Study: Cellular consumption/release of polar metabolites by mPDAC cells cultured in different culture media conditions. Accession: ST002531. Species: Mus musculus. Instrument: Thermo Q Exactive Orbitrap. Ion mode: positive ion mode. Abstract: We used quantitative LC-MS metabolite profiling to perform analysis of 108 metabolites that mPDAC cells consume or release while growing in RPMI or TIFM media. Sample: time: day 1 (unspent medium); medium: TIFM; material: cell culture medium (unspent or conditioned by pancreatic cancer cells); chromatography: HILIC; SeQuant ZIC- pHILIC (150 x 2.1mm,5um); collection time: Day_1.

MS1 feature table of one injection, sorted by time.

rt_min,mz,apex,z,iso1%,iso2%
8.06,306.031,2.6e5,-,-,-
8.06,159.580,2.4e5,-,-,-
8.06,361.030,2.3e5,-,-,-
8.06,159.463,2.0e5,-,-,-
8.06,469.807,1.8e5,-,-,-
8.06,523.471,1.7e5,-,-,-
8.06,668.109,1.7e5,-,-,-
8.06,98.814,1.4e5,-,-,-
8.06,753.852,1.3e5,-,-,-
8.08,120.102,5.9e5,-,-,-
8.08,287.153,3.0e5,-,-,-
8.08,143.082,2.6e5,-,-,-
8.08,442.248,2.1e5,-,-,-
8.08,150.113,1.8e5,-,-,-
8.08,332.186,1.6e5,-,-,-
8.08,109.809,1.5e5,-,-,-
8.08,301.948,1.1e5,-,-,-
8.10,443.244,5.9e5,-,-,-
8.10,211.106,5.4e5,-,-,-
8.10,159.521,4.2e5,-,-,-
8.10,163.054,3.0e5,-,-,-
8.10,527.098,2.5e5,-,-,-
8.10,102.128,1.4e5,-,-,-
8.10,329.139,9.8e4,-,-,-
8.12,367.128,4.9e5,-,-,-
8.12,437.232,4.0e5,-,-,-
8.12,121.103,3.4e5,-,-,-
8.12,444.239,1.9e5,-,-,-
8.12,357.071,1.5e5,-,-,-
8.12,526.101,1.4e5,-,-,-
8.12,104.107,1.2e5,-,-,-
8.14,667.303,4.9e5,-,-,-
8.14,186.096,2.1e5,-,-,-
8.14,213.094,1.9e5,-,-,-
8.14,614.190,1.8e5,-,-,-
8.14,140.069,1.5e5,-,-,-
8.14,205.098,1.3e5,-,-,-
8.14,195.088,1.3e5,-,-,-
8.14,512.222,9.4e4,-,-,-
8.14,187.108,8.9e4,-,-,-
